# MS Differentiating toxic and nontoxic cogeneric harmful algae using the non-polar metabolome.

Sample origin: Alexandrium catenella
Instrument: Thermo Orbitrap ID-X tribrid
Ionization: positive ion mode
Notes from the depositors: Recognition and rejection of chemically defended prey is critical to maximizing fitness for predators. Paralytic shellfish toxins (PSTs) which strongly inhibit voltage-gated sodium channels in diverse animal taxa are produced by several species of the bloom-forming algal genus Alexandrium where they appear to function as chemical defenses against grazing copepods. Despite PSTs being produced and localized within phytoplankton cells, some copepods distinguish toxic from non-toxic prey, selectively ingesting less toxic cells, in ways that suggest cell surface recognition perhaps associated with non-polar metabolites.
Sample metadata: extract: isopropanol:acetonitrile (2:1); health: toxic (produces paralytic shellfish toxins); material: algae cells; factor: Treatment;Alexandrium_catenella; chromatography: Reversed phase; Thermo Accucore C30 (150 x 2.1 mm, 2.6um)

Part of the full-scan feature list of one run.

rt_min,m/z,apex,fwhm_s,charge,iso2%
2.41,374.307,1.8e6,3,-,-
2.41,313.274,1.5e6,3,1,-
2.41,391.342,1.5e6,3,1,-
2.41,815.527,1.4e6,3,1,-
2.41,712.515,1.3e6,3,-,-
2.41,774.594,1.0e6,4,1,-
2.41,683.543,1.0e6,3,1,-
2.41,348.311,8.8e5,3,-,-
2.41,707.503,8.0e5,2,1,-
2.41,864.583,7.2e5,5,1,-
2.41,828.526,5.7e5,6,1,23
2.41,724.500,5.1e5,3,-,-
2.41,373.311,4.9e5,3,-,-
2.41,851.492,4.8e5,3,1,-
2.41,811.521,4.7e5,2,1,-
2.41,173.449,4.7e5,7,-,-
2.41,1760.085,4.6e5,4,1,56
2.41,854.576,4.4e5,3,1,-
2.41,779.549,3.8e5,3,-,-
2.42,413.324,3.2e6,3,1,-
2.42,408.368,2.8e6,3,1,-
2.42,331.284,1.5e6,4,1,-
2.42,730.568,1.4e6,3,1,-
2.42,846.536,1.1e6,4,1,-
2.42,848.588,1.1e6,4,1,-
2.42,582.407,9.7e5,4,-,-
2.42,828.547,6.3e5,3,1,39
2.42,833.481,6.2e5,5,1,-
2.42,735.523,5.9e5,3,-,-
2.42,809.572,4.9e5,3,1,35
2.42,845.594,4.7e5,5,1,-
2.42,173.448,4.5e5,6,-,-
2.42,902.529,3.9e5,3,-,-
2.42,956.646,3.8e5,8,-,-
2.43,408.308,3.4e6,4,1,-
2.43,902.614,2.8e6,14,1,-
2.43,565.404,1.2e6,4,1,-
2.43,950.708,9.9e5,3,1,32
2.43,732.616,8.9e5,3,1,-
2.43,940.651,8.1e5,4,1,-
2.43,338.342,8.1e5,13,1,-
2.43,369.298,7.8e5,3,-,-
2.43,702.552,5.8e5,3,-,-
2.43,654.437,5.7e5,3,1,-
2.43,826.604,5.3e5,3,-,-
2.43,250.178,4.8e5,4,-,-
2.43,847.553,4.4e5,2,-,-
2.43,226.180,4.1e5,5,-,-
2.43,964.723,3.9e5,3,1,-
2.43,852.508,3.8e5,2,-,-
2.44,643.436,3.3e6,3,1,11
2.44,908.661,3.0e6,3,1,19
2.44,686.542,2.3e6,3,1,-
2.44,625.425,2.0e6,8,1,11
2.44,347.316,1.4e6,2,1,-
2.44,228.196,1.1e6,9,-,-
2.44,628.195,9.4e5,3,-,-
2.44,812.589,7.1e5,6,1,-
2.44,861.543,5.7e5,2,-,-
2.44,630.192,3.8e5,2,-,-
2.45,364.342,2.0e6,3,1,-
2.45,1002.680,1.8e6,3,1,25
2.45,900.598,1.1e6,4,1,-
2.45,778.502,8.4e5,3,1,30
2.45,897.563,7.9e5,3,1,-
2.45,879.554,6.3e5,3,1,-
2.45,915.575,6.3e5,2,1,-
2.45,760.536,5.9e5,3,1,-
2.45,1016.695,5.5e5,3,1,-
2.45,659.392,4.4e5,4,-,-
2.45,740.552,4.1e5,4,-,-
2.46,642.515,3.0e6,3,1,9
2.46,384.347,7.7e5,12,-,-
2.46,392.373,6.9e5,3,1,-
2.46,430.353,6.2e5,3,-,-
2.46,1275.820,5.9e5,3,1,-
2.46,915.596,5.2e5,3,1,-
2.46,774.552,4.5e5,3,1,-
2.47,800.567,2.2e6,4,1,-
2.47,963.553,4.2e5,3,-,-
2.47,608.473,4.0e5,3,1,-
2.48,598.489,4.2e6,3,1,5
2.48,926.635,9.1e5,4,1,20
2.48,696.526,6.8e5,4,1,-
2.48,866.578,5.0e5,3,1,-
2.49,409.452,1.9e6,3,1,-
2.49,902.395,1.3e6,3,1,-
2.49,883.570,1.1e6,3,-,-
2.49,906.646,9.7e5,4,1,-
2.49,878.614,8.9e5,3,1,-
2.49,664.478,8.1e5,3,1,16
2.49,930.426,7.7e5,3,1,14
2.49,972.473,6.0e5,3,1,23
2.49,742.525,4.3e5,3,1,-
2.50,554.463,4.5e6,3,1,4
2.50,906.600,7.3e5,10,-,-
2.50,688.494,6.8e5,4,1,-
2.50,471.452,4.3e5,7,1,-
2.50,764.487,9.2e5,3,1,24
2.50,429.405,6.0e5,8,1,-
